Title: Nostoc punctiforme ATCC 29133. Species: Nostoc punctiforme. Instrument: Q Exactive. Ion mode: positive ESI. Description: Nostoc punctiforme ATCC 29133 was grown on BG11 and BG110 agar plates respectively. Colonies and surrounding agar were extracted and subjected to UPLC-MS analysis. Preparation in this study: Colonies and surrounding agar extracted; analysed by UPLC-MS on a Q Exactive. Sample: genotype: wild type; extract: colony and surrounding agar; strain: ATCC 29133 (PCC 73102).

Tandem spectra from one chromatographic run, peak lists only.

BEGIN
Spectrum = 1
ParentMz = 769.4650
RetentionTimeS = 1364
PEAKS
• 195.0030: 1.00
• 187.0579: 0.56
• 605.3956: 0.21
• 72.0816: 0.20
• 769.4642: 0.19
• 599.4516: 0.12
• 312.3623: 0.10
• 579.5268: 0.10
• 606.4006: 0.09
• 575.5025: 0.07
• 600.4500: 0.05
• 623.4063: 0.05
• 607.4112: 0.04
• 597.4856: 0.04
• 576.5073: 0.04
• 580.5274: 0.03
• 196.0070: 0.02
• 109.1021: 0.02
END

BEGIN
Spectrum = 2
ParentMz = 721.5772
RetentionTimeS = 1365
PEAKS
• 397.2750: 1.00
• 721.5834: 0.21
• 398.2783: 0.19
• 347.2931: 0.06
• 184.0736: 0.04
• 298.3469: 0.04
• 549.4893: 0.03
END

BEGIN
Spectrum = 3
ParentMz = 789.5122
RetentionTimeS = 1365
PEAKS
• 376.3184: 1.00
• 789.5105: 0.62
• 435.3805: 0.29
• 377.3217: 0.27
• 436.3833: 0.10
• 184.0734: 0.09
• 509.2722: 0.05
• 495.2935: 0.04
• 89.0602: 0.04
• 521.3093: 0.03
• 378.3262: 0.03
• 133.0861: 0.03
END

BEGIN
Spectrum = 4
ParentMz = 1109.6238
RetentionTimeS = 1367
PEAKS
• 1109.6234: 1.00
• 831.4003: 0.16
• 599.4488: 0.08
• 832.4009: 0.06
• 857.4167: 0.06
• 533.2860: 0.03
• 195.0035: 0.02
• 600.4548: 0.02
• 858.4209: 0.01
• 397.2753: 0.01
• 534.2974: 0.01
• 157.8953: 0.01
• 944.1269: 0.01
• 599.5284: 0.01
• 428.7057: 0.01
• 337.2731: 0.01
• 467.1919: 0.01
• 593.3015: 0.01
• 389.3664: 0.01
• 97.9408: 0.01
END

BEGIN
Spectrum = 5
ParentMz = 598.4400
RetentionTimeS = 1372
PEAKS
• 598.4372: 1.00
• 437.3969: 0.03
• 541.2822: 0.03
• 400.4137: 0.02
• 69.0454: 0.02
• 359.6924: 0.02
• 280.1095: 0.02
• 55.0182: 0.02
END

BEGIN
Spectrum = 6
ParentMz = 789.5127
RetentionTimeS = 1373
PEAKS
• 789.5114: 1.00
• 495.2931: 0.19
• 184.0739: 0.10
• 376.3188: 0.07
• 435.3792: 0.06
• 317.2082: 0.05
• 496.2992: 0.04
• 535.2877: 0.03
• 89.0603: 0.03
• 436.3836: 0.03
• 133.0859: 0.03
• 437.3939: 0.01
• 397.2773: 0.01
• 377.3191: 0.01
• 616.4982: 0.01
• 195.0035: 0.01
• 303.8634: 0.01
• 312.3625: 0.01
• 521.3062: 0.01
• 59.0501: 0.01
• 177.1135: 0.01
• 256.9878: 0.01
END

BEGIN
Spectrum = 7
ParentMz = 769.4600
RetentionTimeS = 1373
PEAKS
• 195.0032: 1.00
• 72.0816: 0.50
• 187.0579: 0.20
• 599.4488: 0.10
• 575.5062: 0.09
• 769.4662: 0.09
• 605.3965: 0.07
• 579.5253: 0.06
• 597.4832: 0.05
• 312.3624: 0.04
• 606.3996: 0.04
• 600.4506: 0.03
• 355.1536: 0.03
• 576.5086: 0.03
• 192.0396: 0.02
• 95.0863: 0.02
END

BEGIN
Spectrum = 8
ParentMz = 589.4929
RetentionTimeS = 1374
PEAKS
• 589.4949: 1.00
• 312.3626: 0.35
• 101.0716: 0.06
• 437.3959: 0.03
• 179.1163: 0.01
• 109.1018: 0.01
• 203.1804: 0.01
• 97.1018: 0.01
• 85.0770: 0.01
• 92.0414: 0.01
• 123.0420: 0.01
• 89.0606: 0.01
END

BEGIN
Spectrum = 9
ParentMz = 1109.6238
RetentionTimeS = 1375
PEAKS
• 1109.6239: 1.00
• 831.3992: 0.16
• 599.4501: 0.07
• 857.4110: 0.06
• 832.3995: 0.04
• 533.2843: 0.02
• 600.4549: 0.02
• 858.4191: 0.01
• 397.2751: 0.01
• 523.1648: 0.01
• 597.4385: 0.01
• 195.0035: 0.01
• 771.5048: 0.01
• 705.3260: 0.01
• 622.5091: 0.01
• 385.4505: 0.01
• 804.4620: 0.01
• 820.8537: 0.01
• 92.0402: 0.01
• 1041.7855: 0.01
• 933.9216: 0.01
• 875.4814: 0.01
END

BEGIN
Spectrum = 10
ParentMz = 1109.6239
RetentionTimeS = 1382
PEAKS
• 1109.6245: 1.00
• 831.3995: 0.16
• 857.4167: 0.06
• 832.4022: 0.05
• 599.4441: 0.04
• 533.2861: 0.03
• 92.0481: 0.02
• 600.4532: 0.01
• 771.5038: 0.01
• 438.4006: 0.01
• 695.4645: 0.01
• 195.0038: 0.01
• 609.4587: 0.01
• 250.0060: 0.01
• 273.1400: 0.01
• 505.1776: 0.01
• 829.4108: 0.01
END

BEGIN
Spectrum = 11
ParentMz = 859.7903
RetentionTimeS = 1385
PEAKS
• 859.7902: 1.00
• 437.3966: 0.71
• 284.2949: 0.32
• 438.3998: 0.21
• 742.7437: 0.13
• 302.3053: 0.12
• 743.7452: 0.12
• 312.3266: 0.10
• 285.2979: 0.09
• 760.7534: 0.07
• 60.0453: 0.07
• 266.2849: 0.06
• 761.7603: 0.06
• 330.3365: 0.05
• 303.3087: 0.04
• 313.3298: 0.04
• 744.7510: 0.03
• 202.9627: 0.02
• 220.9736: 0.02
• 95.0863: 0.02
• 791.4768: 0.02
• 762.7601: 0.02
END

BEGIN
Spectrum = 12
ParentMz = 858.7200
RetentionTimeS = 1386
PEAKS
• 437.3968: 1.00
• 284.2950: 0.54
• 742.7431: 0.32
• 302.3056: 0.23
• 312.3266: 0.17
• 743.7482: 0.17
• 760.7543: 0.13
• 60.0453: 0.11
• 266.2843: 0.09
• 285.2982: 0.09
• 761.7557: 0.07
• 330.3358: 0.07
• 791.4821: 0.04
• 724.7332: 0.04
• 303.3090: 0.03
• 294.3161: 0.03
• 97.1019: 0.03
• 220.9731: 0.03
• 725.7424: 0.03
• 95.0861: 0.03
• 81.0706: 0.03
• 443.2038: 0.02
END

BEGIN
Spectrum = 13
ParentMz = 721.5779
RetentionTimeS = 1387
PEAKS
• 397.2746: 1.00
• 398.2781: 0.16
• 184.0744: 0.06
• 549.4872: 0.05
• 347.2914: 0.04
END

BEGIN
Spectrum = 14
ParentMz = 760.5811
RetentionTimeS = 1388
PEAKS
• 184.0736: 1.00
• 89.0604: 0.28
• 133.0863: 0.18
• 177.1122: 0.05
• 71.0864: 0.05
• 57.0708: 0.04
• 85.1019: 0.04
• 185.0771: 0.03
• 117.0916: 0.03
• 87.0448: 0.03
• 73.0656: 0.03
• 86.0970: 0.02
END

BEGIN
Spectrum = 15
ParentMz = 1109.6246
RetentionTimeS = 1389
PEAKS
• 1109.6240: 1.00
• 831.3992: 0.16
• 857.4147: 0.07
• 832.4015: 0.04
• 599.4511: 0.03
• 858.4194: 0.01
• 771.5045: 0.01
• 467.2054: 0.01
• 695.4633: 0.01
• 437.3972: 0.01
• 533.2866: 0.01
• 360.9752: 0.01
• 195.0034: 0.01
• 531.2473: 0.01
• 149.1692: 0.01
END

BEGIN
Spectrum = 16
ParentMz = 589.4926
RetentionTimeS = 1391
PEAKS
• 589.4976: 1.00
• 437.3968: 0.33
• 312.3625: 0.24
• 101.0716: 0.03
• 438.4023: 0.02
• 179.1170: 0.01
• 323.2427: 0.01
• 109.1019: 0.01
• 97.0294: 0.01
• 95.0863: 0.01
• 324.2464: 0.01
• 395.3922: 0.01
• 175.0359: 0.01
• 123.0422: 0.01
END

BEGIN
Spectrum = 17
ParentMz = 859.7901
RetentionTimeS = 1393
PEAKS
• 437.3972: 1.00
• 859.7909: 0.89
• 284.2951: 0.41
• 438.4008: 0.27
• 742.7453: 0.18
• 743.7484: 0.17
• 302.3062: 0.16
• 312.3266: 0.13
• 266.2848: 0.09
• 791.4840: 0.09
• 285.2977: 0.08
• 761.7580: 0.08
• 760.7592: 0.08
• 60.0453: 0.08
• 198.9744: 0.07
• 330.3362: 0.07
• 303.3095: 0.04
• 744.7500: 0.04
• 220.9732: 0.04
• 202.9627: 0.04
• 792.4898: 0.03
• 92.0479: 0.03
END

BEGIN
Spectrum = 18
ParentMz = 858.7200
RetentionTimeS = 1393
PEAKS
• 437.3967: 1.00
• 284.2950: 0.52
• 742.7432: 0.33
• 302.3054: 0.25
• 743.7469: 0.18
• 312.3264: 0.15
• 791.4830: 0.13
• 760.7532: 0.11
• 266.2844: 0.11
• 60.0453: 0.10
• 761.7565: 0.09
• 285.2983: 0.09
• 198.9746: 0.07
• 330.3358: 0.06
• 443.2056: 0.06
• 303.3101: 0.05
• 724.7355: 0.05
• 294.3162: 0.04
• 220.9735: 0.03
• 97.1018: 0.03
• 202.9631: 0.03
• 109.1018: 0.02
END

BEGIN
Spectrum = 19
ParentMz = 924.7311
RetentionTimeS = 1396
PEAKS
• 826.7626: 1.00
• 844.7736: 0.91
• 827.7662: 0.53
• 845.7770: 0.53
• 437.3961: 0.20
• 339.2896: 0.17
• 511.2966: 0.10
• 467.3175: 0.06
• 467.2053: 0.05
• 465.3732: 0.04
• 92.0481: 0.03
• 184.0737: 0.02
• 306.2767: 0.02
END

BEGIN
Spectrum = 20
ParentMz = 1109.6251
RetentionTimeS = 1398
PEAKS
• 1109.6244: 1.00
• 831.3998: 0.15
• 857.4111: 0.07
• 832.4081: 0.04
• 599.4515: 0.03
• 858.4261: 0.02
• 92.0405: 0.01
• 467.2064: 0.01
• 533.2822: 0.01
• 771.4993: 0.01
• 608.4525: 0.01
• 293.0539: 0.01
• 195.0042: 0.01
• 717.8649: 0.01
• 449.1456: 0.01
• 753.7965: 0.01
• 437.4011: 0.01
• 338.9424: 0.01
END

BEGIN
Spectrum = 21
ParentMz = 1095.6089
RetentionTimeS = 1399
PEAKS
• 1095.6078: 1.00
• 817.3830: 0.14
• 843.3969: 0.05
• 818.3867: 0.03
• 403.1117: 0.03
• 92.0482: 0.02
• 467.2061: 0.02
• 933.5588: 0.01
• 844.4113: 0.01
• 437.3946: 0.01
• 457.7218: 0.01
• 419.1676: 0.01
• 514.3027: 0.01
• 153.8200: 0.01
• 588.3179: 0.01
• 437.0779: 0.01
• 281.1840: 0.01
• 163.1696: 0.01
END

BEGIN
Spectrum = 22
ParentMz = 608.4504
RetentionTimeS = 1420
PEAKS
• 608.4498: 1.00
• 184.0735: 0.54
• 380.2382: 0.08
• 89.0603: 0.07
• 467.3748: 0.06
• 133.0856: 0.05
• 92.0480: 0.04
• 185.0776: 0.04
• 475.2213: 0.03
• 313.2735: 0.02
• 468.3774: 0.02
• 339.2907: 0.02
• 69.0707: 0.02
• 362.2283: 0.02
• 430.3625: 0.01
• 398.1796: 0.01
• 104.1071: 0.01
• 151.1790: 0.01
• 135.9856: 0.01
• 69.9402: 0.01
END

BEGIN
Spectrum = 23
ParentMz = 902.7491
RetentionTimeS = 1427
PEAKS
• 786.7693: 1.00
• 787.7723: 0.68
• 284.2952: 0.58
• 312.3265: 0.41
• 266.2851: 0.23
• 804.7865: 0.21
• 768.7562: 0.21
• 294.3157: 0.20
• 184.0736: 0.18
• 769.7617: 0.16
• 302.3048: 0.14
• 805.7841: 0.07
• 81.0707: 0.05
• 285.2982: 0.05
• 330.3363: 0.05
• 254.2843: 0.04
• 562.8423: 0.04
• 796.8348: 0.04
• 95.0866: 0.03
• 384.2481: 0.03
• 461.9364: 0.03
• 104.1072: 0.03
END

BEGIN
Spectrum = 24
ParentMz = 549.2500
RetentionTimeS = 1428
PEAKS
• 475.2134: 1.00
• 476.2170: 0.21
• 549.2509: 0.15
• 493.2237: 0.15
• 457.2024: 0.14
• 228.9787: 0.08
• 339.2208: 0.06
• 133.0858: 0.04
• 458.2046: 0.04
• 89.0603: 0.04
• 419.1874: 0.04
• 95.0861: 0.04
• 83.0861: 0.03
• 71.0864: 0.03
• 494.2281: 0.03
• 246.9889: 0.03
• 67.0551: 0.03
• 81.0705: 0.03
• 285.0047: 0.02
• 85.1023: 0.02
END

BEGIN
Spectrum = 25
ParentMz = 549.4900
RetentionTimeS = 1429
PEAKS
• 475.2131: 1.00
• 476.2165: 0.28
• 457.2010: 0.17
• 493.2243: 0.15
• 228.9786: 0.07
• 549.4855: 0.07
• 339.2195: 0.06
• 89.0603: 0.05
• 83.0863: 0.05
• 246.9887: 0.04
• 95.0861: 0.04
• 71.0864: 0.04
• 109.1019: 0.03
• 494.2283: 0.03
• 458.2033: 0.03
• 419.1889: 0.03
END

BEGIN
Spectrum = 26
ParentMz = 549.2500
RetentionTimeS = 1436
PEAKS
• 475.2136: 1.00
• 476.2170: 0.23
• 493.2239: 0.18
• 549.2513: 0.16
• 457.2020: 0.13
• 228.9782: 0.07
• 339.2203: 0.06
• 133.0863: 0.06
• 89.0605: 0.06
• 71.0864: 0.04
• 83.0863: 0.04
• 246.9896: 0.04
• 494.2270: 0.04
• 95.0861: 0.04
• 57.0708: 0.02
• 81.0708: 0.02
• 419.1882: 0.02
END

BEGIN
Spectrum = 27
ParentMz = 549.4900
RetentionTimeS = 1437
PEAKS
• 475.2137: 1.00
• 476.2171: 0.25
• 493.2247: 0.15
• 457.2034: 0.10
• 339.2197: 0.08
• 228.9794: 0.07
• 95.0861: 0.05
• 133.0863: 0.05
• 494.2247: 0.04
• 549.4863: 0.04
• 89.0603: 0.04
• 71.0863: 0.04
• 458.2052: 0.04
• 246.9895: 0.04
• 92.0414: 0.03
END

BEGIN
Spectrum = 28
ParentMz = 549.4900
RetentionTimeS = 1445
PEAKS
• 475.2130: 1.00
• 476.2173: 0.25
• 493.2230: 0.13
• 457.2038: 0.10
• 89.0603: 0.07
• 339.2203: 0.06
• 133.0861: 0.06
• 549.4855: 0.05
• 228.9780: 0.05
• 184.0734: 0.05
• 321.2116: 0.03
• 246.9882: 0.03
• 71.0866: 0.03
• 494.2237: 0.03
• 419.1880: 0.02
• 69.0706: 0.02
• 123.1173: 0.02
• 57.0708: 0.02
• 83.0864: 0.02
• 81.0706: 0.02
END

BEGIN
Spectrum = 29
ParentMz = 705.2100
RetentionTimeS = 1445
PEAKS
• 184.0735: 1.00
• 357.0688: 0.65
• 361.0259: 0.42
• 91.0580: 0.42
• 355.0689: 0.41
• 356.0706: 0.39
• 563.5027: 0.35
• 360.0290: 0.23
• 359.0280: 0.23
• 223.0644: 0.23
• 299.0628: 0.21
• 301.0591: 0.18
• 167.0556: 0.16
• 564.5046: 0.14
• 358.0681: 0.09
• 362.0266: 0.09
• 431.0884: 0.08
• 300.0622: 0.08
• 375.0801: 0.07
• 285.0096: 0.07
• 224.0642: 0.07
• 185.0766: 0.06
END

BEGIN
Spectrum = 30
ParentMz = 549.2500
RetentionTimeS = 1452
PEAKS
• 475.2134: 1.00
• 476.2177: 0.20
• 457.2014: 0.17
• 549.2516: 0.13
• 493.2238: 0.12
• 228.9790: 0.09
• 89.0604: 0.09
• 195.0035: 0.04
• 133.0859: 0.04
• 339.2210: 0.04
• 95.0865: 0.03
• 184.0744: 0.03
• 157.0843: 0.03
• 57.0707: 0.03
• 107.9674: 0.03
• 81.0707: 0.02
• 69.0708: 0.02
• 71.0861: 0.02
END

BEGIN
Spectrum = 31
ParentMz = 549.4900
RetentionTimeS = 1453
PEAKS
• 475.2135: 1.00
• 476.2189: 0.25
• 493.2234: 0.12
• 457.2009: 0.12
• 89.0604: 0.12
• 92.0412: 0.06
• 184.0733: 0.05
• 83.0862: 0.05
• 339.2200: 0.04
• 246.9894: 0.04
• 133.0864: 0.04
• 228.9792: 0.04
• 95.0859: 0.03
• 57.0708: 0.03
• 157.0828: 0.03
• 71.0866: 0.03
• 494.2241: 0.03
• 109.1019: 0.03
• 492.2220: 0.02
• 441.7336: 0.02
END

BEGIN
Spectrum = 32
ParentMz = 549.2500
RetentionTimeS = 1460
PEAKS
• 475.2136: 1.00
• 476.2164: 0.23
• 549.2505: 0.15
• 493.2244: 0.13
• 457.2045: 0.11
• 89.0603: 0.10
• 133.0863: 0.06
• 107.9669: 0.04
• 451.3643: 0.04
• 228.9783: 0.04
• 95.0864: 0.04
• 494.2266: 0.04
• 71.0863: 0.03
• 339.2215: 0.03
• 190.2329: 0.03
• 184.0739: 0.03
• 139.9694: 0.02
END

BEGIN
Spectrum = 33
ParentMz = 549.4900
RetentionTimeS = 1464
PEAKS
• 475.2139: 1.00
• 476.2146: 0.26
• 493.2238: 0.20
• 107.9673: 0.18
• 457.2057: 0.08
• 89.0607: 0.07
• 80.9486: 0.06
• 184.0727: 0.05
• 339.2186: 0.05
• 549.4899: 0.04
• 78.9737: 0.04
• 159.1131: 0.04
• 157.0846: 0.04
• 163.8284: 0.04
• 414.3956: 0.03
• 136.8440: 0.03
• 105.0624: 0.03
END

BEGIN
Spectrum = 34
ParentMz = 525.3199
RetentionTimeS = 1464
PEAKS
• 353.3048: 1.00
• 354.3090: 0.23
• 184.0733: 0.22
• 341.3044: 0.15
• 104.1075: 0.15
• 155.0105: 0.06
• 185.0768: 0.06
• 107.9673: 0.03
• 89.0602: 0.03
• 88.0399: 0.03
• 109.1020: 0.03
• 339.2895: 0.03
• 71.0864: 0.03
• 279.2685: 0.03
• 81.0707: 0.02
• 186.0775: 0.02
• 340.2937: 0.02
• 97.1021: 0.02
• 173.0206: 0.02
• 133.0863: 0.02
• 95.0859: 0.02
END

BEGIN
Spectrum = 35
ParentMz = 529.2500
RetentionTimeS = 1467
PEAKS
• 339.2896: 1.00
• 340.2927: 0.37
• 198.9745: 0.14
• 341.3013: 0.09
• 155.0104: 0.08
• 529.2516: 0.07
• 475.2806: 0.04
END
